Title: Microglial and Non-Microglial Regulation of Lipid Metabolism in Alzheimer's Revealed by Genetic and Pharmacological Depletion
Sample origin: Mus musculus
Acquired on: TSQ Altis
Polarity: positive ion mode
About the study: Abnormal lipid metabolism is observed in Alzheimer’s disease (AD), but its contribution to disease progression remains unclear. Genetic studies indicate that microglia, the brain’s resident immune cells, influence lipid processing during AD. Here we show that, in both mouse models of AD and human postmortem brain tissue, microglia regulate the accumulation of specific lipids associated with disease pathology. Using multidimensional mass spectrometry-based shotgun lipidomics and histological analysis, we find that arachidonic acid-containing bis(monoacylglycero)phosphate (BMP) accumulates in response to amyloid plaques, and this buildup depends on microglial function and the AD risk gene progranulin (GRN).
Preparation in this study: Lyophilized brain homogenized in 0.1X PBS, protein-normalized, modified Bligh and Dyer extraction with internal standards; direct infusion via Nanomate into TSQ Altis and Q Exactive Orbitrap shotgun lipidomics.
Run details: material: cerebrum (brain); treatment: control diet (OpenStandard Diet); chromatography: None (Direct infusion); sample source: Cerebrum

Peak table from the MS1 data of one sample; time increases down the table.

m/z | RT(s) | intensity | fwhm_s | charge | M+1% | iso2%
997.2 | 412 | 8.5e4 | 18 | - | - | -
887.5 | 413 | 1.9e5 | 11 | - | - | -
635.3 | 413 | 1.7e5 | 8 | - | - | -
660.4 | 413 | 1.7e5 | 132 | - | - | -
638.4 | 413 | 1.6e5 | 132 | - | - | -
606.4 | 413 | 1.6e5 | 139 | - | - | -
620.9 | 413 | 1.6e5 | 134 | - | - | -
883.6 | 413 | 1.6e5 | 11 | - | - | -
927.5 | 413 | 1.5e5 | 10 | - | - | -
874.6 | 413 | 1.5e5 | 14 | - | - | -
971.0 | 413 | 1.5e5 | 10 | - | - | -
684.4 | 413 | 1.5e5 | 131 | - | - | -
970.1 | 413 | 1.4e5 | 8 | - | - | -
958.6 | 413 | 1.4e5 | 131 | - | - | -
979.6 | 413 | 1.4e5 | 139 | 1 | 85 | -
968.5 | 413 | 1.4e5 | 7 | - | - | -
924.5 | 413 | 1.4e5 | 4 | - | - | -
642.4 | 413 | 1.3e5 | 6 | - | - | -
609.6 | 413 | 1.2e5 | 10 | - | - | -
872.6 | 414 | 1.7e5 | 14 | - | - | -
641.5 | 414 | 1.7e5 | 138 | - | - | -
705.8 | 414 | 1.7e5 | 6 | - | - | -
873.7 | 414 | 1.7e5 | 10 | - | - | -
686.6 | 414 | 1.6e5 | 8 | - | - | -
903.0 | 414 | 1.5e5 | 9 | 1 | 79 | -
930.3 | 414 | 1.4e5 | 6 | 1 | 87 | -
626.4 | 414 | 1.4e5 | 131 | - | - | -
986.2 | 414 | 1.4e5 | 135 | - | - | -
969.2 | 414 | 1.4e5 | 133 | - | - | -
925.3 | 414 | 1.4e5 | 133 | - | - | -
939.5 | 414 | 1.3e5 | 13 | - | - | -
911.7 | 414 | 1.3e5 | 9 | - | - | -
687.7 | 414 | 1.3e5 | 9 | - | - | -
871.0 | 414 | 1.2e5 | 10 | - | - | -
955.9 | 414 | 1.2e5 | 11 | - | - | -
985.3 | 414 | 1.2e5 | 9 | - | - | -
965.4 | 414 | 1.1e5 | 14 | - | - | -
879.6 | 414 | 1.9e5 | 10 | - | - | -
904.5 | 414 | 1.8e5 | 9 | 1 | 88 | -
616.3 | 414 | 1.8e5 | 133 | - | - | -
